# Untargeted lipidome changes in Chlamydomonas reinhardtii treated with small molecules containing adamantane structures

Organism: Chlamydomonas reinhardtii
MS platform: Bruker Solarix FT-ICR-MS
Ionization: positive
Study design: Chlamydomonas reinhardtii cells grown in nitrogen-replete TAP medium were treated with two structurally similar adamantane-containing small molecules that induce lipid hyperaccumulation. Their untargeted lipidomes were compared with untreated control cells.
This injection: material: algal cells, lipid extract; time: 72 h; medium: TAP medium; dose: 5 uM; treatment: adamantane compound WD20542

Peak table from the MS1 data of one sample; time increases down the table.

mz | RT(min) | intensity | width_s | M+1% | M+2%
764.590 | 31.35 | 2.8e6 | 7 | - | -
803.610 | 31.38 | 2.9e6 | 54 | - | -
663.422 | 31.39 | 2.3e6 | 12 | 54 | -
645.148 | 31.40 | 1.9e6 | 3 | - | -
1924.094 | 31.42 | 2.9e6 | 9 | - | -
645.113 | 31.42 | 2.1e6 | 5 | - | -
724.545 | 31.44 | 2.7e6 | 13 | - | -
1944.981 | 31.47 | 2.9e6 | 11 | - | -
645.771 | 31.48 | 2.6e6 | 4 | - | -
646.238 | 31.48 | 1.9e6 | 2 | - | -
645.737 | 31.54 | 3.1e6 | 11 | - | -
663.421 | 31.58 | 2.3e6 | 35 | - | -
750.542 | 31.59 | 3.1e6 | 126 | - | -
1940.714 | 31.61 | 4.5e6 | 8 | - | -
1928.184 | 31.61 | 4.1e6 | 8 | - | -
1932.343 | 31.65 | 5.0e6 | 8 | - | -
763.586 | 31.66 | 1.9e6 | 28 | - | -
1936.520 | 31.68 | 5.4e6 | 8 | - | -
645.771 | 31.68 | 2.0e6 | 5 | - | -
724.544 | 31.70 | 2.5e6 | 5 | - | -
751.586 | 31.70 | 2.4e6 | 41 | - | -
1932.393 | 31.76 | 5.0e6 | 13 | - | -
645.697 | 31.78 | 2.5e6 | 5 | - | -
645.722 | 31.78 | 2.3e6 | 5 | - | -
1924.094 | 31.80 | 2.9e6 | 13 | - | -
1928.235 | 31.81 | 4.2e6 | 13 | - | -
1940.769 | 31.84 | 4.5e6 | 7 | - | -
724.543 | 31.84 | 2.7e6 | 14 | - | -
645.653 | 31.86 | 2.1e6 | 5 | - | -
1936.539 | 31.91 | 5.4e6 | 4 | - | -
1932.369 | 31.91 | 5.0e6 | 7 | - | -
646.140 | 31.93 | 2.1e6 | 3 | - | -
1944.972 | 31.98 | 2.9e6 | 26 | - | -
645.763 | 31.99 | 2.1e6 | 5 | - | -
1936.561 | 32.01 | 5.5e6 | 10 | - | -
776.597 | 32.06 | 1.8e6 | 15 | - | -
1944.940 | 32.07 | 3.0e6 | 12 | - | -
645.736 | 32.10 | 2.8e6 | 3 | - | -
646.196 | 32.10 | 1.9e6 | 5 | - | -
1932.354 | 32.12 | 5.3e6 | 12 | - | -
1928.197 | 32.12 | 4.5e6 | 12 | - | -
663.395 | 32.15 | 2.3e6 | 64 | - | -
645.756 | 32.16 | 2.7e6 | 4 | - | -
645.291 | 32.16 | 2.0e6 | 5 | - | -
1936.529 | 32.17 | 5.5e6 | 12 | - | -
663.418 | 32.17 | 2.2e6 | 5 | - | -
751.586 | 32.21 | 2.4e6 | 25 | - | -
645.728 | 32.22 | 2.8e6 | 5 | - | -
645.263 | 32.22 | 2.0e6 | 5 | - | -
750.542 | 32.24 | 2.7e6 | 51 | - | -
646.243 | 32.24 | 2.0e6 | 3 | - | -
762.567 | 32.26 | 2.1e6 | 6 | - | -
646.201 | 32.26 | 2.1e6 | 6 | - | -
764.458 | 32.31 | 1.8e6 | 3 | 59 | -
1928.252 | 32.32 | 4.2e6 | 13 | - | -
734.554 | 32.32 | 1.9e6 | 187 | - | -
1936.587 | 32.34 | 5.5e6 | 13 | - | -
1940.780 | 32.36 | 4.6e6 | 13 | - | -
1932.410 | 32.37 | 5.2e6 | 13 | - | -
1924.111 | 32.37 | 3.0e6 | 13 | - | -
663.396 | 32.42 | 2.1e6 | 86 | - | -
663.421 | 32.42 | 2.0e6 | 8 | - | -
645.370 | 32.44 | 2.0e6 | 5 | - | -
724.545 | 32.49 | 3.0e6 | 55 | - | -
645.773 | 32.50 | 2.3e6 | 6 | 80 | -
663.410 | 32.57 | 2.0e6 | 6 | - | -
1945.000 | 32.61 | 2.9e6 | 15 | - | -
1932.416 | 32.62 | 5.2e6 | 15 | - | -
645.819 | 32.62 | 2.3e6 | 7 | - | -
1936.593 | 32.63 | 5.6e6 | 15 | - | -
762.568 | 32.63 | 2.0e6 | 18 | - | -
645.439 | 32.72 | 2.2e6 | 4 | - | -
766.605 | 32.73 | 2.9e6 | 27 | - | -
766.590 | 32.75 | 2.7e6 | 15 | - | -
786.574 | 32.75 | 2.2e6 | 4 | - | -
1928.254 | 32.76 | 4.3e6 | 16 | - | -
722.466 | 32.77 | 1.8e6 | 53 | - | -
1932.451 | 32.86 | 5.0e6 | 28 | - | -
788.849 | 32.89 | 7.2e6 | 5 | 34 | -
766.608 | 32.93 | 3.6e6 | 14 | - | -
797.627 | 32.95 | 1.9e6 | 8 | - | -
1928.282 | 32.99 | 4.3e6 | 46 | - | -
789.845 | 32.99 | 3.5e6 | 10 | - | -
797.644 | 33.02 | 2.0e6 | 7 | - | -
737.554 | 33.06 | 2.3e6 | 7 | - | -
1945.036 | 33.07 | 2.9e6 | 28 | - | -
645.877 | 33.07 | 1.8e6 | 9 | - | -
750.565 | 33.09 | 2.4e6 | 23 | - | -
646.269 | 33.12 | 2.0e6 | 5 | - | -
789.857 | 33.13 | 4.5e6 | 11 | - | -
788.802 | 33.14 | 2.3e6 | 29 | - | -
788.755 | 33.14 | 2.3e6 | 29 | - | -
645.811 | 33.16 | 2.8e6 | 7 | - | -
382.308 | 33.19 | 2.8e6 | 128 | 52 | -
394.414 | 33.20 | 2.2e6 | 11 | - | -
724.545 | 33.21 | 2.2e6 | 25 | - | -
760.569 | 33.24 | 2.2e6 | 18 | 50 | -
645.838 | 33.26 | 2.0e6 | 4 | - | -
382.790 | 33.30 | 3.7e6 | 144 | - | -
766.608 | 33.31 | 3.6e6 | 12 | - | -
764.469 | 33.32 | 2.5e6 | 67 | - | -
741.597 | 33.32 | 2.0e6 | 35 | - | -
822.617 | 33.32 | 2.0e6 | 35 | - | -
382.289 | 33.33 | 7.6e6 | 148 | - | -
1945.013 | 33.36 | 2.9e6 | 19 | - | -
737.555 | 33.36 | 2.1e6 | 11 | - | -
741.576 | 33.36 | 2.0e6 | 13 | - | -
789.847 | 33.37 | 1.9e6 | 11 | - | -
823.643 | 33.38 | 2.2e6 | 15 | - | -
739.450 | 33.38 | 2.0e6 | 8 | - | -
766.514 | 33.40 | 2.3e6 | 147 | - | -
1932.427 | 33.44 | 5.1e6 | 19 | - | -
760.552 | 33.44 | 2.2e6 | 10 | - | -
765.555 | 33.47 | 6.5e6 | 170 | - | -
1936.604 | 33.47 | 5.6e6 | 19 | - | -
738.450 | 33.48 | 4.8e6 | 20 | - | -
822.591 | 33.48 | 2.4e6 | 83 | - | -
823.663 | 33.48 | 2.0e6 | 7 | - | -
822.643 | 33.50 | 2.4e6 | 130 | - | -
382.300 | 33.50 | 2.1e6 | 150 | - | -
737.553 | 33.51 | 1.9e6 | 7 | - | -
741.598 | 33.58 | 2.1e6 | 33 | - | -
788.846 | 33.58 | 2.0e6 | 12 | - | -
797.628 | 33.59 | 3.6e6 | 26 | - | -
760.568 | 33.59 | 2.3e6 | 9 | - | -
645.541 | 33.60 | 3.0e6 | 5 | - | -
1936.630 | 33.62 | 5.4e6 | 8 | - | -
822.617 | 33.64 | 2.1e6 | 25 | - | -
1928.295 | 33.67 | 4.2e6 | 8 | - | -
1924.154 | 33.67 | 3.0e6 | 8 | - | -
766.556 | 33.67 | 2.0e6 | 119 | - | -
663.413 | 33.67 | 2.0e6 | 29 | - | -
823.644 | 33.67 | 1.9e6 | 11 | - | -
739.467 | 33.68 | 2.1e6 | 55 | - | -
822.653 | 33.68 | 2.0e6 | 13 | - | -
1932.454 | 33.70 | 5.0e6 | 8 | - | -
1945.043 | 33.71 | 3.0e6 | 3 | - | -
796.579 | 33.72 | 5.8e6 | 97 | - | -
760.566 | 33.73 | 2.8e6 | 5 | - | -
1936.597 | 33.74 | 5.7e6 | 6 | - | -
1932.422 | 33.74 | 5.1e6 | 6 | - | -
246.196 | 33.78 | 3.4e6 | 123 | - | -
645.515 | 33.78 | 2.4e6 | 8 | - | -
184.649 | 33.78 | 2.1e6 | 116 | - | -
369.801 | 33.79 | 4.3e6 | 125 | - | -
1945.002 | 33.79 | 2.9e6 | 6 | - | -
797.538 | 33.79 | 2.1e6 | 141 | 33 | -
760.551 | 33.80 | 2.9e6 | 71 | - | -
741.574 | 33.80 | 2.2e6 | 29 | - | -
246.203 | 33.80 | 2.0e6 | 72 | - | -
797.629 | 33.81 | 3.6e6 | 44 | - | -
646.031 | 33.81 | 1.9e6 | 5 | - | -
766.591 | 33.83 | 3.6e6 | 18 | - | -
797.582 | 33.83 | 3.1e6 | 97 | - | -
645.459 | 33.83 | 2.2e6 | 5 | - | -
823.617 | 33.84 | 1.8e6 | 55 | - | -
1924.115 | 33.85 | 2.9e6 | 9 | - | -
369.330 | 33.85 | 1.8e6 | 112 | 54 | -
736.571 | 33.87 | 3.6e6 | 39 | 53 | -
398.305 | 33.87 | 2.6e6 | 128 | - | -
369.277 | 33.87 | 1.8e6 | 49 | - | -
738.449 | 33.88 | 5.1e6 | 27 | - | -
796.535 | 33.88 | 4.2e6 | 140 | - | -
736.548 | 33.92 | 2.6e6 | 4 | - | -
369.323 | 33.93 | 2.0e6 | 118 | 48 | -
766.608 | 33.96 | 3.1e6 | 11 | - | -
1924.105 | 33.96 | 3.0e6 | 15 | - | -
1944.985 | 33.96 | 2.9e6 | 15 | - | -
1940.772 | 33.99 | 4.6e6 | 14 | - | -
760.570 | 33.99 | 2.2e6 | 10 | - | -
645.573 | 34.00 | 2.3e6 | 5 | - | -
741.586 | 34.01 | 2.0e6 | 5 | - | -
645.507 | 34.02 | 2.5e6 | 8 | - | -
1936.575 | 34.05 | 5.5e6 | 20 | - | -
1932.399 | 34.05 | 5.2e6 | 20 | - | -
645.541 | 34.05 | 2.7e6 | 7 | - | -
645.074 | 34.05 | 2.0e6 | 7 | - | -
646.003 | 34.05 | 1.8e6 | 7 | - | -
738.464 | 34.11 | 5.0e6 | 87 | - | -
766.591 | 34.11 | 3.5e6 | 11 | - | -
796.601 | 34.12 | 3.5e6 | 44 | 46 | -
645.468 | 34.12 | 3.1e6 | 7 | - | -
645.933 | 34.12 | 2.3e6 | 6 | - | -
736.552 | 34.15 | 2.7e6 | 4 | - | -
645.521 | 34.15 | 2.2e6 | 6 | - | -
796.625 | 34.18 | 7.6e6 | 89 | - | -
739.442 | 34.18 | 2.1e6 | 13 | - | -
1944.957 | 34.23 | 2.9e6 | 8 | - | -
739.467 | 34.24 | 2.2e6 | 106 | - | -
766.608 | 34.28 | 3.1e6 | 15 | 19 | -
736.554 | 34.28 | 2.5e6 | 14 | - | -
741.596 | 34.29 | 2.0e6 | 23 | - | -
645.415 | 34.30 | 2.8e6 | 8 | - | -
736.570 | 34.32 | 3.2e6 | 24 | - | -
645.438 | 34.35 | 2.5e6 | 3 | - | -
760.572 | 34.35 | 2.2e6 | 3 | - | -
1928.235 | 34.36 | 4.0e6 | 8 | - | -
1924.093 | 34.39 | 2.9e6 | 7 | - | -
797.603 | 34.41 | 2.3e6 | 7 | - | -
1944.966 | 34.42 | 3.1e6 | 5 | - | -
